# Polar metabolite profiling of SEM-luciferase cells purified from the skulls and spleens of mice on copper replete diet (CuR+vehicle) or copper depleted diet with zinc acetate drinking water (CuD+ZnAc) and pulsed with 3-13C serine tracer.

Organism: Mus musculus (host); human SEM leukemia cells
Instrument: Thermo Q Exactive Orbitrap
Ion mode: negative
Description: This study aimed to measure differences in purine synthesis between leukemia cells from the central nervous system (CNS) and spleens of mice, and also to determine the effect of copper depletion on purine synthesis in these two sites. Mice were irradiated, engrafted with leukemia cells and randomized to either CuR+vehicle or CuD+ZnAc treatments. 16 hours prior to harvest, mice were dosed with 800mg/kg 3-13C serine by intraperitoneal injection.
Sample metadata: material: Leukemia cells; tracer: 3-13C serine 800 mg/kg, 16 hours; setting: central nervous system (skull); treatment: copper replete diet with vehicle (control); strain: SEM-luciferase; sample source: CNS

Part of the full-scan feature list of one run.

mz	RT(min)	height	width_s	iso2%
114.060	6.03	7.4e5	11	-
774.966	6.03	6.2e5	9	-
273.043	6.03	4.3e5	10	-
275.022	6.05	4.3e6	9	-
760.970	6.05	2.3e6	88	23
363.039	6.05	2.2e6	15	-
203.038	6.05	1.2e6	9	-
114.058	6.05	9.8e5	15	-
785.159	6.05	6.9e5	10	-
124.994	6.05	6.3e5	20	-
293.033	6.05	4.9e5	8	-
185.057	6.05	4.5e5	10	-
568.984	6.05	4.4e5	7	-
202.041	6.05	2.6e5	8	-
168.984	6.07	1.5e6	7	-
219.015	6.07	1.2e6	44	-
142.051	6.07	7.3e5	29	-
126.020	6.07	7.1e5	17	-
247.027	6.07	6.9e5	8	-
389.055	6.07	6.1e5	13	-
74.025	6.07	5.7e5	13	-
407.065	6.07	4.3e5	10	-
334.050	6.07	4.2e5	11	-
556.027	6.07	3.1e5	13	-
828.898	6.07	3.0e5	13	-
112.988	6.08	3.9e6	9	-
548.970	6.08	2.0e6	10	-
319.049	6.08	1.7e6	10	-
362.043	6.08	7.4e5	13	-
382.966	6.08	7.2e5	32	-
153.993	6.08	5.5e5	11	-
315.037	6.08	5.3e5	11	-
244.008	6.08	4.7e5	9	-
237.062	6.08	4.6e5	25	-
135.971	6.08	3.4e5	17	-
155.047	6.08	2.5e5	6	-
187.098	6.10	3.3e6	11	-
127.004	6.10	2.5e6	21	-
207.052	6.10	1.8e6	20	-
287.042	6.10	1.4e6	14	-
